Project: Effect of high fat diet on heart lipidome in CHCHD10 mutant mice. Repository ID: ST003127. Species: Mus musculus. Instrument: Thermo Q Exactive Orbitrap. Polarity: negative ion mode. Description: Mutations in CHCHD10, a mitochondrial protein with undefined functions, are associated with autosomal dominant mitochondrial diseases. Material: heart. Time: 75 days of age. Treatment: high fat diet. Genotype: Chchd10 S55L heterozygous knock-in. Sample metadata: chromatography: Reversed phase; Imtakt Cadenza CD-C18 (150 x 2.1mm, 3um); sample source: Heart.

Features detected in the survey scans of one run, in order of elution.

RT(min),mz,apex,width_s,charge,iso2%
12.67,383.190,7.6e4,11,1,-
12.67,538.186,7.1e4,15,1,-
12.67,236.106,7.0e4,17,1,-
12.67,634.882,7.0e4,15,1,35
12.67,461.145,6.6e4,10,1,35
12.67,265.148,5.4e4,27,1,-
12.67,444.107,5.4e4,10,1,99
12.67,368.243,5.2e4,11,1,-
12.67,459.145,4.8e4,11,-,-
12.67,870.589,4.8e4,12,1,19
12.69,856.515,1.6e5,19,-,-
12.69,283.265,1.6e5,15,1,-
12.69,470.199,1.0e5,11,1,-
12.69,949.509,9.8e4,11,1,18
12.69,473.283,6.9e4,14,1,-
12.69,650.951,5.5e4,20,1,35
12.73,618.478,5.6e4,12,1,-
12.79,819.520,3.8e5,11,1,16
12.79,887.508,4.9e4,14,1,-
12.81,574.452,4.8e4,11,1,-
12.84,1370.782,1.5e5,12,1,31
12.84,846.589,6.5e4,11,1,15
12.86,795.520,1.0e5,11,1,14
12.94,806.500,4.2e5,17,1,14
12.94,828.482,6.1e4,17,1,-
12.94,772.515,5.5e4,12,1,-
13.02,922.563,3.0e5,11,1,18
13.02,990.550,5.1e4,11,1,27
13.08,857.521,3.8e5,12,1,14
13.10,947.506,5.6e4,17,1,-
13.12,925.524,2.1e5,17,1,18
13.12,845.536,6.3e4,12,1,15
13.16,1167.703,2.5e5,12,1,27
13.21,848.547,2.4e5,15,1,17
13.21,660.428,1.5e5,12,1,7
13.21,798.531,7.3e4,14,1,-
13.25,634.412,1.7e5,12,1,9
13.25,907.538,8.5e4,12,1,15
13.25,607.393,4.8e4,10,1,38
13.27,1219.696,1.0e5,12,1,25
13.27,761.547,6.1e4,14,1,-
13.31,925.479,6.7e4,15,2,-
13.33,869.536,8.6e4,11,1,22
13.33,645.511,7.1e4,11,1,12
13.35,917.482,1.9e5,15,2,-
13.35,784.494,1.8e5,14,1,16
13.35,793.504,5.7e4,12,1,-
13.39,782.500,5.3e4,12,1,-
13.41,856.515,3.6e5,14,-,-
13.43,878.497,5.1e4,15,1,-
13.45,951.539,5.8e4,20,-,-
13.47,1193.719,4.9e4,12,1,-
13.51,822.532,2.4e5,13,1,-
13.53,821.536,1.1e5,12,-,-
13.58,1474.830,2.0e5,13,1,40
13.58,1177.723,1.7e5,13,1,29
13.60,795.520,3.3e5,12,1,20
13.60,652.457,1.0e5,12,1,10
13.64,966.549,2.2e5,13,1,19
13.64,892.534,1.1e5,12,1,20
13.64,888.534,6.0e4,12,1,-
13.64,983.539,5.9e4,12,1,-
13.64,930.488,5.0e4,13,2,-
13.66,883.533,3.4e5,17,1,9
13.66,915.552,1.2e5,13,1,19
13.66,1034.537,7.1e4,13,1,20
13.66,904.513,7.1e4,13,1,-
13.66,841.536,6.5e4,12,1,-
13.72,901.545,3.1e5,13,1,17
13.74,745.504,2.8e5,15,1,12
13.74,854.481,6.2e4,12,-,-
13.76,837.491,1.3e5,11,1,-
13.76,949.508,9.6e4,12,1,22
13.80,834.509,1.3e5,11,1,18
13.80,924.578,8.3e4,13,1,21
13.82,787.524,9.2e4,12,1,19
13.82,736.526,5.4e4,12,1,-
13.84,719.536,4.8e5,13,1,10
13.86,722.500,6.0e4,13,1,-
13.90,848.546,4.0e5,23,1,-
13.90,907.537,3.0e5,12,1,20
13.92,916.532,6.4e4,13,1,-
13.98,907.494,2.1e5,12,1,14
13.98,924.484,9.9e4,11,1,-
13.98,855.477,5.5e4,11,-,-
13.98,969.464,5.5e4,12,1,23
13.98,869.493,4.9e4,10,1,-
14.00,856.496,3.0e5,12,1,10
14.00,975.481,8.5e4,11,1,-
14.02,760.493,1.9e5,14,1,15
14.02,891.479,8.1e4,19,1,35
14.02,901.477,6.2e4,12,1,27
14.04,588.467,1.9e5,13,1,-
14.06,829.481,1.3e5,13,1,-
14.06,871.551,7.4e4,14,1,-
14.06,913.457,5.2e4,12,1,33
14.08,828.481,1.5e5,13,-,-
14.08,896.469,7.5e4,11,1,-
14.12,830.529,6.7e4,13,1,-
14.14,813.538,2.8e5,13,-,-
14.14,762.541,1.7e5,12,1,-
14.14,949.508,1.1e5,18,1,-
14.14,685.526,5.8e4,12,-,-
14.14,735.522,5.7e4,14,-,-
14.16,798.530,4.1e5,13,1,13
14.18,814.540,2.9e5,14,-,-
14.18,926.532,2.7e5,11,1,20
14.18,1078.523,2.4e5,16,1,29
14.18,1026.509,1.5e5,15,-,-
14.18,933.524,1.4e5,15,1,39
14.18,1073.509,1.1e5,14,-,-
14.18,1089.492,8.3e4,13,-,-
14.18,1021.505,6.6e4,15,-,-
14.18,1063.506,6.4e4,5,-,-
14.18,1020.494,5.8e4,13,-,-
14.18,294.179,5.8e4,14,-,-
14.18,1575.109,5.7e4,8,1,-
14.18,877.216,5.7e4,5,-,-
14.18,1002.507,5.5e4,20,1,-
14.20,959.537,5.3e5,15,1,18
14.20,1004.519,2.8e5,14,1,25
14.20,958.522,2.3e5,15,-,-
14.20,218.643,8.2e4,13,-,-
14.20,749.545,8.2e4,13,-,-
14.20,875.653,7.4e4,10,-,-
14.20,975.516,6.1e4,14,-,-
14.20,1096.518,5.8e4,21,-,-
14.20,1146.512,5.6e4,20,1,-
14.20,1043.499,5.0e4,16,-,-
14.22,1027.525,2.3e5,15,1,17
14.22,976.530,1.5e5,16,1,-
14.22,994.522,1.0e5,11,1,-
14.22,1022.490,1.0e5,15,1,59
14.22,1090.481,9.2e4,13,-,-
14.22,1140.495,8.8e4,14,1,-
14.22,988.540,8.2e4,12,1,50
14.22,855.500,7.8e4,15,-,-
14.22,948.497,6.9e4,18,-,-
14.22,1068.495,5.6e4,9,-,-
14.22,1017.495,5.5e4,18,-,-
14.24,932.521,2.4e5,14,-,-
14.24,1072.505,1.5e5,15,-,-
14.24,835.523,6.5e4,15,-,-
14.24,1015.640,4.9e4,14,1,-
14.26,867.534,1.3e5,14,1,-
14.26,815.545,1.3e5,15,-,-
14.26,1000.506,1.2e5,16,1,-
14.26,1095.513,1.1e5,16,-,-
14.26,1044.514,5.7e4,13,-,-
14.28,854.497,1.4e5,18,-,-
14.28,1062.505,8.5e4,13,-,-
14.28,880.510,8.1e4,14,-,-
14.28,1094.495,6.2e4,14,-,-
14.28,748.513,5.1e4,34,1,-
14.28,1129.476,5.0e4,19,-,-
14.28,894.562,4.9e4,16,-,-
14.29,922.485,6.8e4,18,-,-
14.31,795.518,1.0e5,15,1,-
14.31,632.493,6.1e4,12,-,-
14.33,734.477,1.1e5,13,1,-
14.37,987.477,1.2e5,14,1,21
14.37,1078.468,5.8e4,15,1,-
14.37,998.447,5.4e4,11,1,84
14.39,824.545,5.4e5,25,1,-
14.39,993.494,3.1e5,12,1,18
14.39,1061.488,1.3e5,18,-,-
14.39,915.478,1.3e5,11,1,54
14.39,1010.481,1.2e5,16,-,-
14.39,977.477,8.1e4,11,1,-
14.39,1009.475,7.7e4,22,-,-
14.39,1055.461,7.6e4,12,1,-
14.39,958.471,5.6e4,12,-,-
14.41,942.496,4.1e5,15,1,18
14.41,983.462,7.2e4,18,-,-
14.41,1213.743,5.3e4,13,1,-
14.43,793.502,1.5e5,12,1,-
14.43,878.497,1.3e5,12,1,-
14.43,895.485,6.5e4,11,-,-
14.45,736.493,2.2e5,13,1,14
14.45,1165.721,8.2e4,13,1,-
14.45,1011.485,7.4e4,18,1,-
14.47,248.922,6.8e4,24,-,-
14.47,1030.481,5.0e4,17,-,-
14.51,1013.493,1.6e5,13,1,24
14.51,826.555,1.0e5,24,1,-
14.51,1004.498,6.5e4,11,-,-
14.51,1050.440,6.2e4,12,-,-
14.51,1053.494,5.3e4,13,-,-
14.53,821.535,5.6e5,11,1,13
14.53,968.512,5.4e5,13,1,18
14.53,1019.510,4.4e5,13,1,22
14.53,941.491,1.8e5,15,-,-
14.53,1036.499,1.7e5,14,1,-
14.53,768.498,1.3e5,12,1,-
14.53,967.496,1.3e5,12,-,-
14.53,1081.481,9.7e4,13,1,30
14.53,1104.486,8.8e4,14,1,-
14.53,1035.484,8.5e4,13,-,-
14.53,981.505,5.9e4,13,1,-
14.53,985.456,5.7e4,9,1,-
